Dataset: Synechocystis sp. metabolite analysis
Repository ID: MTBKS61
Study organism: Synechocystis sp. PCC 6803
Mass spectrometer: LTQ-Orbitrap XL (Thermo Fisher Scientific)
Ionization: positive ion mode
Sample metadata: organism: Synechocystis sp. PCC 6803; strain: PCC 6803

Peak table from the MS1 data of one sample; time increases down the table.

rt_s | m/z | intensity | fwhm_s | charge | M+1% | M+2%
893 | 448.7617 | 1.1e5 | 30 | - | - | -
893 | 973.3639 | 1.0e5 | 21 | 1 | 46 | -
893 | 366.0099 | 8.4e4 | 20 | - | - | -
893 | 532.7232 | 8.2e4 | 30 | - | - | -
893 | 662.7321 | 8.1e4 | 34 | - | - | -
893 | 544.7293 | 7.8e4 | 23 | - | - | -
893 | 516.7491 | 7.0e4 | 30 | - | - | -
893 | 696.6779 | 6.0e4 | 24 | - | - | -
893 | 616.6845 | 5.9e4 | 30 | - | - | -
893 | 366.7985 | 5.8e4 | 30 | - | - | -
893 | 548.6971 | 4.9e4 | 27 | - | - | -
893 | 930.5904 | 4.8e4 | 24 | - | - | -
893 | 710.6538 | 4.7e4 | 20 | - | - | -
893 | 862.6028 | 4.6e4 | 21 | - | - | -
893 | 700.6462 | 4.3e4 | 20 | - | - | -
893 | 450.7599 | 4.2e4 | 30 | - | - | -
893 | 449.9712 | 4.1e4 | 15 | - | - | -
893 | 628.6906 | 3.8e4 | 23 | - | - | -
893 | 848.6271 | 3.8e4 | 24 | - | - | -
893 | 534.7212 | 3.5e4 | 30 | - | - | -
893 | 294.8433 | 3.5e4 | 30 | - | - | -
893 | 794.6155 | 3.4e4 | 17 | - | - | -
893 | 433.9973 | 3.2e4 | 30 | - | - | -
897 | 195.9772 | 2.2e5 | 15 | - | - | -
897 | 296.8130 | 2.2e5 | 34 | - | - | -
897 | 280.8391 | 2.1e5 | 37 | - | - | -
897 | 364.8004 | 2.0e5 | 30 | - | - | -
897 | 594.7447 | 1.7e5 | 30 | - | - | -
897 | 192.9100 | 1.4e5 | 41 | - | - | -
897 | 180.0033 | 1.3e5 | 15 | - | - | -
897 | 380.7743 | 1.3e5 | 30 | - | - | -
897 | 678.7061 | 1.2e5 | 30 | - | - | -
897 | 460.7679 | 1.2e5 | 30 | - | - | -
897 | 214.8499 | 1.0e5 | 34 | - | - | -
897 | 432.7878 | 9.5e4 | 34 | - | - | -
897 | 279.9385 | 8.8e4 | 17 | - | - | -
897 | 512.7814 | 8.4e4 | 34 | - | - | -
897 | 428.8200 | 8.3e4 | 34 | - | - | -
897 | 612.7165 | 8.0e4 | 30 | - | - | -
897 | 263.9645 | 7.8e4 | 15 | - | - | -
897 | 1521.4620 | 7.6e4 | 39 | - | - | -
897 | 778.6415 | 7.1e4 | 23 | - | - | -
897 | 762.6675 | 7.1e4 | 30 | - | - | -
897 | 846.6291 | 6.8e4 | 27 | - | - | -
897 | 600.7106 | 6.6e4 | 28 | - | - | -
897 | 596.7427 | 6.2e4 | 30 | - | - | -
897 | 626.6927 | 6.2e4 | 30 | - | - | -
897 | 347.9259 | 6.0e4 | 15 | - | - | -
897 | 431.8871 | 5.9e4 | 15 | - | - | -
897 | 680.7042 | 5.9e4 | 27 | - | - | -
897 | 294.8546 | 5.6e4 | 31 | - | - | -
897 | 298.8111 | 5.2e4 | 34 | - | - | -
897 | 746.6935 | 5.2e4 | 30 | - | - | -
897 | 764.6655 | 4.7e4 | 27 | - | - | -
897 | 830.6547 | 4.5e4 | 30 | - | - | -
897 | 515.8487 | 4.4e4 | 12 | - | - | -
897 | 914.6165 | 4.0e4 | 27 | - | - | -
897 | 684.6722 | 3.8e4 | 25 | - | - | -
897 | 580.7686 | 3.6e4 | 29 | - | - | -
897 | 583.8360 | 3.5e4 | 12 | - | - | -
897 | 242.8832 | 3.5e4 | 31 | - | - | -
897 | 460.9757 | 3.5e4 | 22 | - | - | -
897 | 447.8611 | 3.4e4 | 15 | - | - | -
897 | 780.6393 | 3.2e4 | 24 | - | - | -
901 | 830.3949 | 1.7e5 | 66 | - | - | -
901 | 176.8940 | 1.4e5 | 48 | - | - | -
901 | 293.0532 | 5.8e4 | 25 | - | - | -
901 | 310.8285 | 5.5e4 | 30 | - | - | -
901 | 363.8997 | 4.3e4 | 15 | - | - | -
901 | 1141.0982 | 4.3e4 | 37 | - | - | -
901 | 326.8445 | 4.0e4 | 30 | - | - | -
901 | 1139.5930 | 3.7e4 | 44 | - | - | -
901 | 1139.7018 | 3.3e4 | 52 | 1 | 69 | -
903 | 848.8722 | 7.8e4 | 37 | - | - | -
903 | 198.8759 | 4.2e4 | 31 | - | - | -
903 | 1139.6048 | 3.4e4 | 31 | 1 | 114 | -
903 | 272.8727 | 3.2e4 | 28 | - | - | -
906 | 293.9177 | 1.5e5 | 16 | - | - | -
906 | 331.8736 | 1.4e5 | 19 | - | - | -
906 | 211.9546 | 8.2e4 | 16 | - | - | -
906 | 415.8349 | 6.6e4 | 16 | - | - | -
906 | 635.7713 | 5.1e4 | 16 | - | - | -
906 | 545.0069 | 4.8e4 | 25 | - | - | -
906 | 194.1175 | 4.2e4 | 130 | - | - | -
906 | 383.8449 | 4.1e4 | 16 | - | - | -
906 | 719.7328 | 3.4e4 | 16 | - | - | -
909 | 366.1327 | 2.0e5 | 19 | - | - | -
909 | 315.8997 | 1.9e5 | 16 | - | - | -
909 | 447.0299 | 1.6e5 | 34 | 1 | 16 | -
909 | 231.9385 | 1.3e5 | 19 | - | - | -
909 | 247.9123 | 1.2e5 | 19 | - | - | -
909 | 399.8610 | 1.2e5 | 16 | - | - | -
909 | 277.9439 | 1.2e5 | 19 | - | - | -
909 | 299.9257 | 9.6e4 | 19 | - | - | -
909 | 467.8484 | 9.2e4 | 16 | - | - | -
909 | 504.1556 | 8.9e4 | 16 | - | - | -
909 | 483.8224 | 8.3e4 | 16 | - | - | -
909 | 233.0785 | 7.4e4 | 76 | - | - | -
909 | 383.8871 | 6.9e4 | 19 | - | - | -
909 | 830.8951 | 6.8e4 | 66 | - | - | -
909 | 367.8711 | 6.5e4 | 16 | - | - | -
909 | 530.9913 | 5.5e4 | 30 | - | - | -
909 | 551.8097 | 5.2e4 | 16 | - | - | -
909 | 404.0886 | 5.1e4 | 16 | - | - | -
909 | 325.1046 | 4.5e4 | 73 | - | - | -
909 | 567.7838 | 4.3e4 | 16 | - | - | -
909 | 859.4033 | 4.0e4 | 41 | 2 | 98 | -
909 | 282.8372 | 3.9e4 | 34 | - | - | -
909 | 499.7963 | 3.9e4 | 12 | - | - | -
909 | 235.1866 | 3.8e4 | 36 | - | - | -
909 | 317.8977 | 3.8e4 | 16 | - | - | -
909 | 451.8746 | 3.7e4 | 17 | - | - | -
909 | 340.0651 | 3.6e4 | 16 | - | - | -
909 | 664.7300 | 3.5e4 | 31 | - | - | -
909 | 333.8718 | 3.5e4 | 16 | - | - | -
909 | 473.8143 | 3.3e4 | 13 | - | - | -
913 | 161.0920 | 1.2e5 | 17 | - | - | -
913 | 515.0175 | 7.9e4 | 27 | - | - | -
913 | 302.1093 | 7.4e4 | 23 | - | - | -
913 | 306.9380 | 5.6e4 | 19 | - | - | -
913 | 1521.7962 | 4.9e4 | 51 | - | - | -
913 | 882.3643 | 4.2e4 | 31 | 2 | 60 | -
913 | 598.9787 | 3.9e4 | 29 | - | - | -
913 | 535.8359 | 3.5e4 | 19 | - | - | -
916 | 494.8093 | 1.7e5 | 35 | - | - | -
916 | 325.0429 | 1.4e5 | 18 | - | - | -
916 | 400.9547 | 1.3e5 | 14 | - | - | -
916 | 578.7708 | 1.3e5 | 34 | - | - | -
916 | 348.8265 | 1.3e5 | 31 | - | - | -
916 | 158.9635 | 7.3e4 | 14 | - | - | -
916 | 298.1145 | 6.2e4 | 21 | - | - | -
916 | 1520.4599 | 5.5e4 | 55 | 3 | 165 | -
916 | 529.0330 | 5.4e4 | 23 | - | - | -
916 | 584.7367 | 4.9e4 | 29 | - | - | -
916 | 350.0358 | 4.9e4 | 14 | - | - | -
916 | 290.9641 | 4.6e4 | 27 | - | - | -
916 | 730.7194 | 3.8e4 | 23 | - | - | -
916 | 351.8971 | 3.7e4 | 17 | - | - | -
920 | 264.8652 | 2.2e5 | 18 | - | - | -
920 | 614.8103 | 1.9e5 | 14 | - | - | -
920 | 332.8525 | 1.9e5 | 18 | - | - | -
920 | 431.0560 | 1.7e5 | 33 | - | - | -
920 | 260.8974 | 1.7e5 | 18 | - | - | -
920 | 384.9808 | 1.5e5 | 21 | - | - | -
920 | 562.7967 | 1.5e5 | 14 | - | - | -
920 | 630.7843 | 1.4e5 | 14 | - | - | -
920 | 400.8400 | 1.4e5 | 21 | - | - | -
920 | 266.0746 | 1.3e5 | 18 | - | - | -
920 | 416.8138 | 9.5e4 | 21 | - | - | -
920 | 840.3837 | 9.4e4 | 55 | 2 | 71 | -
920 | 484.8013 | 9.4e4 | 14 | - | - | -
920 | 328.8847 | 8.5e4 | 14 | - | - | -
920 | 283.9518 | 8.1e4 | 14 | - | - | -
920 | 412.8462 | 7.4e4 | 14 | - | - | -
920 | 261.9699 | 6.2e4 | 23 | - | - | -
920 | 480.8335 | 5.5e4 | 18 | - | - | -
920 | 278.8807 | 4.8e4 | 32 | - | - | -
920 | 315.0587 | 4.6e4 | 18 | - | - | -
920 | 215.9645 | 4.4e4 | 24 | - | - | -
920 | 334.0620 | 4.3e4 | 53 | - | - | -
920 | 160.9201 | 3.7e4 | 41 | - | - | -
920 | 310.8706 | 3.3e4 | 39 | - | - | -
924 | 248.8912 | 2.3e5 | 53 | - | - | -
924 | 178.0086 | 1.5e5 | 18 | - | - | -
924 | 192.0243 | 1.4e5 | 46 | - | - | -
924 | 818.7727 | 9.2e4 | 28 | - | - | -
924 | 682.2529 | 8.5e4 | 21 | - | - | -
924 | 499.0435 | 8.2e4 | 50 | - | - | -
924 | 297.9674 | 7.3e4 | 18 | - | - | -
924 | 226.9094 | 7.1e4 | 57 | - | - | -
924 | 640.8246 | 7.1e4 | 46 | - | - | -
924 | 267.9779 | 7.0e4 | 14 | - | - | -
924 | 176.9361 | 6.7e4 | 50 | - | - | -
924 | 245.9960 | 5.4e4 | 18 | - | - | -
924 | 532.8470 | 5.4e4 | 32 | - | - | -
924 | 365.9549 | 4.8e4 | 14 | - | - | -
924 | 604.8023 | 4.8e4 | 25 | - | - | -
924 | 672.7899 | 4.8e4 | 35 | - | - | -
924 | 406.9625 | 3.8e4 | 14 | - | - | -
924 | 335.9652 | 3.8e4 | 25 | - | - | -
924 | 808.7652 | 3.6e4 | 46 | - | - | -
924 | 433.9422 | 3.5e4 | 50 | - | - | -
924 | 874.3772 | 3.4e4 | 121 | 2 | 102 | -
924 | 199.9905 | 3.4e4 | 28 | - | - | -
924 | 337.0406 | 3.2e4 | 18 | - | - | -
927 | 369.0069 | 2.3e5 | 28 | - | - | -
927 | 666.8239 | 2.3e5 | 32 | - | - | -
927 | 384.8660 | 2.1e5 | 46 | - | - | -
927 | 802.7989 | 2.1e5 | 39 | 1 | 11 | 12
927 | 452.8534 | 1.9e5 | 43 | - | - | -
927 | 299.0848 | 1.9e5 | 22 | - | - | -
927 | 870.7862 | 1.6e5 | 39 | 1 | 16 | 14
927 | 938.7736 | 1.4e5 | 39 | - | - | -
927 | 321.0668 | 1.4e5 | 21 | - | - | -
927 | 1006.7608 | 1.1e5 | 32 | - | - | -
927 | 1002.3999 | 1.0e5 | 22 | 1 | 43 | -
927 | 1074.7484 | 9.7e4 | 32 | - | - | -
927 | 886.7602 | 9.5e4 | 18 | - | - | -
927 | 954.7474 | 9.1e4 | 21 | - | - | -
927 | 281.9935 | 7.5e4 | 43 | - | - | -
927 | 294.8968 | 7.3e4 | 32 | - | - | -
927 | 343.0486 | 6.4e4 | 18 | - | - | -
927 | 1022.7346 | 6.3e4 | 25 | - | - | -
927 | 390.9887 | 6.2e4 | 25 | - | - | -
927 | 504.9817 | 6.2e4 | 28 | - | - | -
927 | 635.0184 | 6.0e4 | 35 | - | - | -
927 | 740.7772 | 5.9e4 | 21 | - | - | -
927 | 347.0249 | 5.8e4 | 32 | - | - | -
927 | 1308.5317 | 5.4e4 | 22 | 1 | 64 | -
927 | 349.9809 | 4.9e4 | 43 | - | - | -
927 | 433.0180 | 4.3e4 | 14 | - | - | -
927 | 1226.6975 | 3.9e4 | 21 | - | - | -
927 | 368.8500 | 3.4e4 | 50 | - | - | -
927 | 942.3651 | 3.3e4 | 53 | - | - | -
930 | 569.0676 | 1.7e5 | 18 | - | - | -
930 | 637.0551 | 1.6e5 | 18 | - | - | -
930 | 449.0666 | 1.0e5 | 18 | - | - | -
930 | 517.0541 | 9.7e4 | 11 | - | - | -
930 | 653.0291 | 9.3e4 | 18 | - | - | -
930 | 183.9746 | 8.2e4 | 62 | - | - | -
930 | 585.0415 | 7.5e4 | 18 | - | - | -
930 | 721.0166 | 5.5e4 | 14 | - | - | -
930 | 928.7661 | 5.3e4 | 39 | - | - | -
930 | 1210.7231 | 5.2e4 | 32 | - | - | -
930 | 610.8103 | 5.1e4 | 35 | - | - | -
930 | 542.8229 | 5.1e4 | 42 | - | - | -
930 | 513.0590 | 4.9e4 | 66 | - | - | -
930 | 789.0044 | 4.8e4 | 14 | - | - | -
930 | 856.9912 | 4.6e4 | 14 | - | - | -
930 | 417.9683 | 4.3e4 | 35 | - | - | -
930 | 485.9558 | 4.1e4 | 35 | - | - | -
930 | 1278.7102 | 4.0e4 | 28 | - | - | -
930 | 908.3712 | 3.4e4 | 62 | - | - | -
930 | 1346.6986 | 3.3e4 | 35 | - | - | -
930 | 1170.6842 | 3.2e4 | 35 | - | - | -
934 | 786.8249 | 2.4e5 | 46 | 1 | 15 | -
934 | 501.0801 | 2.4e5 | 18 | 1 | 10 | -
934 | 990.7873 | 1.3e5 | 39 | 1 | 20 | -
934 | 705.0425 | 9.9e4 | 18 | - | - | -
934 | 485.0640 | 9.2e4 | 14 | - | - | -
934 | 773.0300 | 9.0e4 | 14 | - | - | -
934 | 656.8157 | 7.9e4 | 46 | - | - | -
934 | 262.9068 | 7.1e4 | 53 | - | - | -
934 | 841.0174 | 6.6e4 | 14 | - | - | -
934 | 1142.7355 | 6.1e4 | 35 | - | - | -
934 | 235.1749 | 5.1e4 | 172 | - | - | -
934 | 436.9942 | 4.8e4 | 32 | - | - | -
934 | 226.9471 | 4.6e4 | 35 | - | - | -
934 | 746.7851 | 4.1e4 | 42 | - | - | -
934 | 662.8240 | 3.8e4 | 42 | - | - | -
934 | 226.9567 | 3.7e4 | 49 | - | - | -
934 | 944.7407 | 3.6e4 | 35 | - | - | -
934 | 966.7214 | 3.4e4 | 35 | - | - | -
934 | 420.8634 | 3.4e4 | 42 | - | - | -
934 | 535.0409 | 3.3e4 | 59 | - | - | -
934 | 703.0059 | 3.2e4 | 50 | - | - | -
938 | 504.8670 | 2.3e5 | 42 | - | - | -
938 | 520.8409 | 1.8e5 | 46 | - | - | -
938 | 922.7999 | 1.7e5 | 39 | 1 | 17 | -
938 | 551.0570 | 1.2e5 | 50 | - | - | -
938 | 640.8418 | 1.2e5 | 35 | - | - | -
938 | 1058.7747 | 9.6e4 | 39 | - | - | -
938 | 900.3843 | 9.2e4 | 56 | - | - | -
938 | 708.8293 | 9.1e4 | 42 | - | - | -
938 | 312.9108 | 7.1e4 | 43 | - | - | -
938 | 158.9663 | 6.0e4 | 35 | - | - | -
938 | 1194.7494 | 5.6e4 | 39 | - | - | -
938 | 1018.7352 | 5.3e4 | 35 | - | - | -
938 | 226.9550 | 5.1e4 | 39 | - | - | -
938 | 844.8036 | 4.7e4 | 39 | - | - | -
938 | 950.7478 | 4.7e4 | 42 | - | - | -
938 | 1414.6847 | 4.4e4 | 42 | - | - | -
938 | 1330.7243 | 3.7e4 | 35 | - | - | -
938 | 1154.7105 | 3.4e4 | 39 | - | - | -
938 | 553.9433 | 3.3e4 | 39 | - | - | -
941 | 278.9228 | 1.8e5 | 56 | - | - | -
941 | 906.8259 | 1.7e5 | 39 | - | - | -
941 | 298.1008 | 1.1e5 | 21 | - | - | -
941 | 588.8283 | 1.1e5 | 50 | - | - | -
941 | 591.1155 | 1.0e5 | 18 | - | - | -
941 | 724.8034 | 8.0e4 | 43 | - | - | -
941 | 1126.7616 | 7.3e4 | 35 | - | - | -
941 | 320.0827 | 6.9e4 | 21 | - | - | -
941 | 1042.8010 | 6.8e4 | 42 | - | - | -
941 | 342.0645 | 6.6e4 | 18 | - | - | -
941 | 448.8859 | 6.0e4 | 46 | - | - | -
941 | 214.0062 | 5.9e4 | 39 | - | - | -
941 | 912.7907 | 5.8e4 | 32 | - | - | -
941 | 792.7910 | 5.1e4 | 42 | - | - | -
941 | 526.8490 | 4.6e4 | 42 | - | - | -
941 | 934.7738 | 4.1e4 | 35 | - | - | -
941 | 416.0854 | 3.5e4 | 66 | - | - | -
941 | 593.2162 | 3.4e4 | 14 | - | - | -
941 | 338.8605 | 3.4e4 | 46 | - | - | -
941 | 585.1075 | 3.2e4 | 14 | - | - | -
941 | 709.0140 | 3.2e4 | 39 | - | - | -
945 | 838.8384 | 2.3e5 | 42 | 1 | 17 | -
945 | 572.8544 | 1.4e5 | 39 | - | - | -
945 | 974.8134 | 1.0e5 | 35 | - | - | -
945 | 619.0445 | 9.1e4 | 49 | - | - | -
945 | 594.8364 | 6.5e4 | 39 | - | - | -
945 | 776.8167 | 6.1e4 | 39 | - | - | -
945 | 687.0320 | 5.9e4 | 46 | - | - | -
945 | 158.9607 | 5.1e4 | 53 | - | - | -
945 | 226.9458 | 4.1e4 | 35 | - | - | -
945 | 1086.7229 | 4.1e4 | 39 | - | - | -
945 | 1070.7489 | 3.3e4 | 35 | - | - | -
945 | 968.3715 | 3.2e4 | 39 | 2 | 96 | -
948 | 866.3905 | 1.1e5 | 62 | 2 | 88 | -
948 | 277.0464 | 7.6e4 | 14 | - | - | -
948 | 205.0819 | 7.4e4 | 48 | - | - | -
948 | 744.8524 | 6.3e4 | 35 | - | - | -
948 | 676.8644 | 6.0e4 | 39 | - | - | -
948 | 699.2499 | 5.9e4 | 55 | - | - | -
948 | 1110.7883 | 5.5e4 | 35 | - | - | -
948 | 1002.7612 | 5.0e4 | 39 | - | - | -
948 | 322.8866 | 4.8e4 | 46 | - | - | -
948 | 860.7782 | 4.4e4 | 35 | - | - | -
948 | 235.1744 | 4.3e4 | 104 | - | - | -
948 | 814.7729 | 4.2e4 | 39 | - | - | -
948 | 240.9249 | 3.9e4 | 56 | - | - | -
948 | 730.8114 | 3.9e4 | 39 | - | - | -
948 | 1262.7366 | 3.8e4 | 35 | - | - | -
948 | 964.7878 | 3.8e4 | 39 | - | - | -
948 | 284.8887 | 3.8e4 | 42 | - | - | -
948 | 1178.7762 | 3.5e4 | 35 | - | - | -
948 | 218.0399 | 3.4e4 | 45 | - | - | -
948 | 372.0987 | 3.2e4 | 98 | - | - | -
948 | 896.8006 | 3.2e4 | 49 | - | - | -
952 | 540.8893 | 2.1e5 | 39 | - | - | -
952 | 608.8767 | 2.0e5 | 39 | - | - | -
952 | 483.0696 | 1.9e5 | 56 | - | - | -
952 | 624.8507 | 1.5e5 | 46 | - | - | -
952 | 556.8633 | 1.2e5 | 46 | - | - | -
952 | 472.9018 | 1.0e5 | 46 | - | - | -
952 | 900.8857 | 8.6e4 | 62 | 2 | 55 | -
952 | 363.9296 | 8.2e4 | 46 | 1 | 39 | -
952 | 1109.6623 | 7.7e4 | 133 | 1 | 55 | -
952 | 380.8982 | 6.7e4 | 53 | - | - | -
952 | 488.8761 | 5.6e4 | 39 | - | - | -
952 | 216.9226 | 5.3e4 | 48 | - | - | -
952 | 692.8386 | 4.9e4 | 42 | - | - | -
952 | 760.8260 | 4.7e4 | 49 | - | - | -
952 | 1192.6690 | 4.4e4 | 62 | - | - | -
952 | 892.3762 | 4.2e4 | 62 | 2 | 65 | -
952 | 798.7987 | 4.2e4 | 42 | - | - | -
952 | 767.2376 | 4.1e4 | 59 | - | - | -
952 | 290.0745 | 3.9e4 | 130 | - | - | -
952 | 606.1266 | 3.9e4 | 38 | - | - | -
952 | 158.9672 | 3.8e4 | 46 | - | - | -
952 | 880.8273 | 3.4e4 | 35 | - | - | -
952 | 394.0806 | 3.2e4 | 39 | - | - | -
952 | 432.9177 | 3.2e4 | 39 | - | - | -
955 | 174.0761 | 1.7e5 | 73 | - | - | -
955 | 584.1446 | 5.8e4 | 55 | - | - | -
955 | 934.3779 | 5.6e4 | 49 | 2 | 93 | -
955 | 833.9007 | 4.2e4 | 86 | - | - | -
959 | 263.0873 | 3.3e4 | 18 | - | - | -
962 | 274.9902 | 6.5e4 | 66 | - | - | -
962 | 1191.6652 | 6.0e4 | 69 | - | - | -
962 | 263.1236 | 4.0e4 | 18 | - | - | -
966 | 562.1625 | 1.5e5 | 58 | - | - | -
966 | 293.0719 | 1.0e5 | 20 | - | - | -
966 | 271.0899 | 7.2e4 | 17 | - | - | -
966 | 881.3852 | 5.0e4 | 55 | - | - | -
966 | 383.0411 | 4.3e4 | 17 | - | - | -
966 | 410.1589 | 3.7e4 | 27 | - | - | -
969 | 337.0405 | 1.2e5 | 40 | - | - | -
969 | 315.0539 | 6.6e4 | 20 | - | - | -
969 | 359.0225 | 6.3e4 | 31 | - | - | -
969 | 451.0286 | 3.4e4 | 17 | - | - | -
972 | 833.3995 | 1.0e5 | 82 | - | - | -
972 | 315.0585 | 5.3e4 | 44 | - | - | -
976 | 259.0276 | 9.8e4 | 16 | - | - | -
976 | 327.0149 | 8.7e4 | 20 | - | - | -
976 | 395.0023 | 6.6e4 | 16 | - | - | -
976 | 462.9899 | 4.6e4 | 20 | - | - | -
976 | 881.8868 | 4.3e4 | 86 | - | - | -
976 | 410.9762 | 3.3e4 | 16 | - | - | -
976 | 311.0002 | 3.3e4 | 91 | - | - | -
976 | 530.9773 | 3.2e4 | 13 | - | - | -
979 | 489.9508 | 7.8e4 | 20 | - | - | -
979 | 207.0142 | 7.3e4 | 20 | - | - | -
979 | 342.9889 | 4.4e4 | 16 | - | - | -
979 | 318.0646 | 4.2e4 | 13 | - | - | -
979 | 275.0015 | 4.2e4 | 16 | - | - | -
979 | 557.9383 | 4.0e4 | 20 | - | - | -
979 | 859.4032 | 3.5e4 | 75 | 2 | 89 | -
979 | 1527.4618 | 3.2e4 | 33 | - | - | -
982 | 218.0011 | 2.2e5 | 23 | - | - | -
982 | 301.9624 | 1.6e5 | 20 | - | - | -
982 | 353.9759 | 1.2e5 | 23 | - | - | -
982 | 421.9632 | 9.7e4 | 23 | - | - | -
982 | 233.9751 | 8.8e4 | 23 | - | - | -
982 | 369.9498 | 8.8e4 | 23 | - | - | -
982 | 437.9372 | 7.5e4 | 20 | - | - | -
982 | 505.9246 | 6.3e4 | 20 | - | - | -
982 | 1525.7920 | 5.7e4 | 40 | 3 | 155 | -
982 | 573.9121 | 4.1e4 | 23 | - | - | -
982 | 1418.4489 | 3.9e4 | 52 | - | - | -
